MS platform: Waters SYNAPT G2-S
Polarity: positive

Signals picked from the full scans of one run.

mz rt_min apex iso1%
367.8291 16.61 1.4e3 -
317.8473 16.61 1.0e3 -
385.8357 16.61 9.6e2 -
334.8210 16.61 9.0e2 -
386.8008 16.61 6.9e2 -
305.8637 16.61 6.3e2 -
412.7980 16.61 6.1e2 -
234.8608 16.61 5.7e2 -
554.7470 16.61 4.6e2 -
394.7900 16.61 4.4e2 -
318.7922 16.61 4.0e2 -
425.7974 16.61 3.8e2 -
492.7732 16.61 3.6e2 -
457.7641 16.61 3.6e2 -
484.1141 16.61 3.5e2 -
362.9262 16.61 3.4e2 -
518.3195 16.66 2.1e3 -
418.7716 16.66 6.9e2 -
464.7435 16.66 5.4e2 -
348.8819 16.66 5.3e2 -
387.8038 16.66 5.3e2 -
407.7867 16.66 4.9e2 -
389.8115 16.66 4.6e2 -
470.7585 16.66 3.9e2 -
484.7243 16.66 3.9e2 -
425.7879 16.66 3.8e2 -
319.8536 16.66 3.4e2 -
297.8387 16.66 3.3e2 -
302.8175 16.66 2.8e2 -
547.7275 16.66 2.7e2 -
367.7990 16.66 2.5e2 -
402.8069 16.74 1.1e3 -
412.7605 16.74 8.8e2 -
325.8360 16.74 6.6e2 -
324.8297 16.74 6.5e2 -
468.7592 16.74 5.9e2 -
417.7776 16.74 5.2e2 -
412.7915 16.74 4.8e2 -
613.1553 16.74 4.3e2 -
373.8100 16.74 3.5e2 -
546.7303 16.74 3.1e2 -
477.7701 16.74 3.1e2 -
429.7671 16.74 3.1e2 -
304.8938 16.74 3.0e2 -
568.3350 16.74 2.5e2 -
381.8242 16.74 2.4e2 -
369.8320 16.80 1.3e3 -
301.0716 16.80 1.0e3 -
357.8420 16.80 9.2e2 -
453.7830 16.80 8.5e2 -
385.7986 16.80 5.6e2 -
441.7925 16.80 4.9e2 -
459.7982 16.80 4.7e2 -
371.8276 16.80 3.9e2 -
308.8705 16.88 6.3e2 -
419.7765 16.88 5.9e2 -
395.7925 16.88 5.1e2 -
447.8087 16.88 4.4e2 -
337.8551 16.88 3.9e2 -
365.8244 16.88 3.5e2 -
399.8042 16.94 8.1e2 -
357.8457 16.94 7.1e2 -
469.7897 16.94 6.5e2 -
267.8707 16.94 4.0e2 -
281.8605 16.94 3.3e2 -
474.7758 16.94 3.2e2 -
421.8163 16.94 3.0e2 -
334.7888 16.94 2.3e2 -
470.7945 16.99 7.1e2 -
439.7921 16.99 5.7e2 -
456.7625 16.99 5.0e2 -
429.2356 16.99 4.9e2 -
434.7780 16.99 4.8e2 -
486.7617 16.99 3.8e2 -
357.8087 16.99 3.8e2 -
462.7786 16.99 3.6e2 -
387.8114 16.99 3.4e2 -
319.8150 16.99 3.1e2 -
553.7436 16.99 3.1e2 -
507.7382 16.99 2.6e2 -
325.8680 16.99 2.5e2 -
263.8725 16.99 2.2e2 -
385.8421 17.07 1.2e3 -
379.8228 17.07 8.5e2 -
347.8503 17.07 6.7e2 -
552.7498 17.07 4.9e2 -
403.8081 17.07 4.7e2 -
424.7944 17.07 3.8e2 -
379.7856 17.07 3.4e2 -
393.8185 17.07 3.2e2 -
430.9121 17.07 3.2e2 -
554.7410 17.07 2.7e2 -
424.8976 17.07 2.3e2 -
329.8435 17.13 1.1e3 -
331.8440 17.13 5.1e2 -
368.8288 17.13 4.8e2 -
347.8228 17.13 4.6e2 -
295.8729 17.13 4.2e2 -
435.7809 17.13 4.0e2 -
400.8009 17.13 3.7e2 -
375.8117 17.13 3.4e2 -
480.7478 17.13 3.3e2 -
411.7890 17.13 3.2e2 -
468.7495 17.13 2.6e2 -
384.8043 17.13 2.4e2 -
308.8599 17.21 5.9e2 -
428.0332 17.21 5.3e2 -
348.8885 17.21 5.2e2 -
385.8044 17.21 5.0e2 -
664.1659 17.21 4.2e2 -
635.1407 17.27 4.1e2 -
364.8225 17.27 4.1e2 -
497.1166 17.27 3.2e2 -
402.7753 17.27 2.8e2 -
556.7135 17.27 2.7e2 -
586.3077 17.27 2.1e2 -
303.8471 17.27 2.1e2 -
369.7974 17.27 1.9e2 -
297.8344 17.34 4.1e2 -
664.1740 17.34 3.2e2 -
325.8312 17.34 3.2e2 -
439.8180 17.34 2.0e2 -
335.8640 17.40 8.4e2 -
412.7683 17.40 4.0e2 -
409.8206 17.40 3.6e2 -
363.8639 17.40 3.5e2 -
397.7984 17.40 3.3e2 -
470.8031 17.40 3.1e2 -
356.8051 17.40 3.0e2 -
397.8327 17.40 2.9e2 -
341.8268 17.40 2.7e2 -
333.8200 17.40 2.2e2 -
520.3365 17.40 1.5e2 -
470.7915 17.46 4.9e2 -
267.8752 17.46 3.9e2 -
435.7871 17.46 3.1e2 -
355.0701 17.46 3.0e2 -
336.8596 17.46 3.0e2 -
376.8506 17.46 2.9e2 -
457.7639 17.46 2.9e2 -
464.0821 17.46 2.8e2 -
365.8268 17.46 2.6e2 -
502.7639 17.46 2.3e2 -
596.7089 17.46 1.9e2 -
239.8750 17.46 1.7e2 -
392.8108 17.54 8.2e2 -
474.7682 17.54 3.8e2 -
275.8913 17.54 3.6e2 -
508.1028 17.54 3.4e2 -
386.8438 17.54 3.3e2 -
361.8205 17.54 3.0e2 -
403.8006 17.54 2.7e2 -
541.7173 17.54 2.3e2 -
367.8425 17.54 2.1e2 -
527.1550 17.59 6.9e2 -
370.8374 17.59 3.9e2 -
554.7463 17.59 3.5e2 -
405.8501 17.59 3.3e2 -
380.8169 17.59 3.0e2 -
281.8601 17.59 2.9e2 -
355.8039 17.59 2.7e2 -
369.8269 17.67 8.6e2 -
424.7874 17.67 5.3e2 -
311.8337 17.67 4.8e2 -
309.9339 17.67 4.1e2 -
373.8145 17.67 3.1e2 -
357.8147 17.67 2.8e2 -
487.7655 17.67 2.7e2 -
570.7160 17.67 2.2e2 -
534.2948 17.67 1.8e2 -
557.7545 17.67 1.6e2 -
345.8557 17.73 5.6e2 -
507.7491 17.73 4.2e2 -
334.8158 17.73 3.9e2 -
362.9286 17.73 3.2e2 -
414.7618 17.73 3.0e2 -
319.8194 17.73 2.9e2 -
379.7920 17.73 2.6e2 -
304.8922 17.73 2.5e2 -
471.7839 17.81 2.1e2 -
385.8468 17.87 6.8e2 -
290.8620 17.87 4.4e2 -
391.8186 17.87 3.7e2 -
470.7990 17.87 3.4e2 -
398.8355 17.87 2.6e2 -
353.8363 17.87 2.3e2 -
403.8097 17.87 2.2e2 -
365.1038 17.92 1.3e3 -
350.8904 17.92 5.0e2 -
330.8459 17.92 4.8e2 -
391.8108 17.92 4.3e2 -
412.8013 17.92 3.8e2 -
430.9120 17.92 3.6e2 -
407.7852 17.92 3.6e2 -
449.7759 17.92 3.2e2 -
485.7576 17.92 2.8e2 -
459.7660 17.92 2.6e2 -
383.8473 17.92 2.4e2 -
316.8628 17.92 2.1e2 -
452.7895 17.92 1.9e2 -
414.8421 18.00 2.7e2 -
416.7768 18.00 2.4e2 -
441.2963 18.00 2.3e2 -
399.7992 18.06 1.1e3 -
437.8153 18.06 4.3e2 -
434.7840 18.06 3.9e2 -
552.7394 18.06 3.5e2 -
454.7895 18.06 3.2e2 -
480.2756 18.06 2.8e2 -
422.8569 18.06 2.5e2 -
280.8673 18.06 2.3e2 -
439.7884 18.14 4.6e2 -
258.8854 18.14 3.9e2 -
411.7943 18.14 2.9e2 -
262.9223 18.14 2.7e2 -
286.9208 18.14 2.5e2 -
324.8277 18.14 2.5e2 -
438.8283 18.14 2.2e2 -
360.8891 18.19 6.1e2 -
314.8764 18.19 4.3e2 -
331.8454 18.19 3.7e2 -
447.8044 18.19 3.1e2 -
457.7723 18.19 2.4e2 -
434.7445 18.19 2.1e2 -
465.7796 18.19 1.9e2 -
603.7274 18.19 1.7e2 -
340.8059 18.27 2.9e2 -
386.8433 18.27 2.6e2 -
560.2599 18.27 1.8e2 -
314.8823 18.27 1.6e2 -
318.8547 18.33 6.0e2 -
401.7993 18.33 4.6e2 -
362.9210 18.33 4.6e2 -
477.7684 18.33 4.5e2 -
363.8607 18.33 4.3e2 -
140.0693 18.33 3.4e2 -
462.7766 18.33 3.3e2 -
464.0776 18.33 3.2e2 -
381.8145 18.33 2.9e2 -
394.7821 18.33 2.9e2 -
397.8307 18.33 2.8e2 -
489.7385 18.33 2.4e2 -
302.8517 18.33 2.2e2 -
387.7969 18.33 2.1e2 -
365.8108 18.33 2.0e2 -
428.0356 18.39 5.6e2 -
492.7770 18.39 3.8e2 -
470.7934 18.39 3.6e2 -
377.8516 18.39 3.5e2 -
340.8432 18.39 3.3e2 -
363.8160 18.39 3.2e2 -
484.7256 18.39 2.7e2 -
135.0036 18.39 2.5e2 -
409.8091 18.39 2.5e2 -
413.7913 18.39 2.1e2 -
512.7519 18.39 1.5e2 -
402.8085 18.47 7.2e2 -
309.8654 18.47 5.6e2 -
350.8971 18.47 3.3e2 -
330.8391 18.47 3.2e2 -
328.8810 18.47 2.4e2 -
401.7748 18.47 2.2e2 -
356.8000 18.47 2.1e2 -
320.8615 18.47 1.9e2 -
359.8091 18.47 1.6e2 -
419.7780 18.52 2.8e2 -
484.7665 18.52 2.0e2 -
262.8604 18.60 5.6e2 -
275.8867 18.60 3.9e2 -
424.7899 18.60 3.9e2 -
414.8023 18.60 2.8e2 -
391.8072 18.60 2.6e2 -
355.8011 18.60 2.2e2 -
463.7725 18.60 2.0e2 -
449.7838 18.60 1.9e2 -
318.8604 18.66 5.9e2 -
335.8556 18.66 5.8e2 -
296.9001 18.66 3.9e2 -
355.0698 18.66 3.5e2 -
373.8087 18.66 3.0e2 -
478.7441 18.66 2.9e2 -
365.8612 18.66 2.4e2 -
426.7824 18.66 2.3e2 -
427.7914 18.66 2.0e2 -
480.2783 18.66 1.8e2 -
398.7872 18.66 1.7e2 -
371.8265 18.74 3.6e2 -
379.7886 18.74 2.6e2 -
388.8334 18.74 2.6e2 -
363.7900 18.74 2.0e2 -
491.7654 18.74 1.9e2 -
391.8198 18.79 5.0e2 -
331.8411 18.79 4.2e2 -
367.7997 18.79 3.9e2 -
411.7564 18.79 3.5e2 -
411.7918 18.79 3.0e2 -
397.8361 18.79 2.9e2 -
305.8656 18.79 2.6e2 -
689.2076 18.79 2.6e2 -
486.7566 18.79 2.0e2 -
455.7681 18.79 1.7e2 -
311.8354 18.85 4.9e2 -
332.8486 18.85 3.8e2 -
362.9278 18.85 3.7e2 -
475.8063 18.85 3.2e2 -
341.8325 18.85 2.9e2 -
425.7920 18.85 2.8e2 -
336.8634 18.85 2.5e2 -
372.8110 18.85 2.4e2 -
439.7960 18.93 5.1e2 -
308.8727 18.93 4.9e2 -
461.7698 18.93 4.1e2 -
457.7651 18.93 3.8e2 -
394.7919 18.93 3.3e2 -
383.8476 18.93 2.6e2 -
477.7741 18.93 2.4e2 -
441.7619 18.93 2.4e2 -
519.7282 18.93 1.6e2 -
250.8992 18.99 1.0e3 -
337.8606 18.99 4.3e2 -
479.7425 18.99 3.6e2 -
262.9211 18.99 3.6e2 -
201.8867 18.99 2.5e2 -
309.8548 18.99 2.5e2 -
323.8363 18.99 2.3e2 -
357.8395 19.07 5.3e2 -
347.8180 19.07 5.3e2 -
262.8648 19.07 4.4e2 -
348.8820 19.07 3.1e2 -
412.7649 19.07 3.1e2 -
397.8301 19.07 3.0e2 -
419.7837 19.07 2.6e2 -
484.7567 19.07 2.6e2 -
422.8548 19.07 2.2e2 -
469.7588 19.07 2.1e2 -
584.7192 19.07 2.0e2 -
437.8048 19.07 1.7e2 -
309.9370 19.12 3.5e2 -
434.7449 19.12 3.3e2 -
425.7991 19.12 3.2e2 -
429.7663 19.12 2.4e2 -
613.1614 19.12 2.3e2 -
353.8250 19.12 1.8e2 -
441.8032 19.12 1.5e2 -
361.8184 19.20 3.0e2 -
376.8572 19.20 2.8e2 -
414.2742 19.26 3.6e2 -
468.7518 19.26 3.4e2 -
269.9127 19.26 3.2e2 -
364.8241 19.26 3.0e2 -
538.2760 19.26 2.9e2 -
319.8167 19.26 2.9e2 -
332.9467 19.26 2.6e2 -
347.8417 19.26 2.3e2 -
553.7517 19.26 2.1e2 -
431.8050 19.26 1.9e2 -
379.8214 19.32 6.7e2 -
387.8391 19.32 3.0e2 -
635.1384 19.32 2.9e2 -
356.8054 19.32 2.5e2 -
408.8539 19.32 2.4e2 -
217.8580 19.32 2.4e2 -
403.8123 19.32 2.3e2 -
386.8485 19.32 2.2e2 -
445.8084 19.32 2.2e2 -
367.8311 19.39 1.1e3 28
308.8599 19.39 4.7e2 -
407.8142 19.39 3.8e2 -
664.1739 19.39 3.7e2 -
336.8547 19.39 3.1e2 -
269.9053 19.39 2.8e2 -
408.7866 19.39 2.5e2 -
365.8124 19.39 1.4e2 -
456.7608 19.45 4.0e2 -
240.8874 19.45 3.8e2 -
368.8296 19.45 3.5e2 -
534.7410 19.45 2.2e2 -
485.7885 19.45 2.1e2 -
382.8295 19.45 2.1e2 -
499.7899 19.45 2.0e2 -
311.8353 19.53 5.5e2 -
267.8774 19.53 4.9e2 -
385.8330 19.53 4.6e2 -
385.8045 19.53 4.2e2 -
397.7990 19.53 3.9e2 -
439.7950 19.53 3.9e2 -
391.8079 19.53 3.8e2 -
411.7962 19.53 3.2e2 -
319.8461 19.53 3.0e2 -
464.7785 19.53 2.8e2 -
411.7526 19.53 2.8e2 -
462.7704 19.53 2.8e2 -
354.8640 19.53 1.9e2 -
302.0773 19.59 4.5e2 -
357.8053 19.59 4.0e2 -
407.7871 19.59 3.8e2 -
410.7905 19.59 2.9e2 -
492.7725 19.59 2.6e2 -
321.8812 19.59 2.4e2 -
339.8006 19.59 2.4e2 -
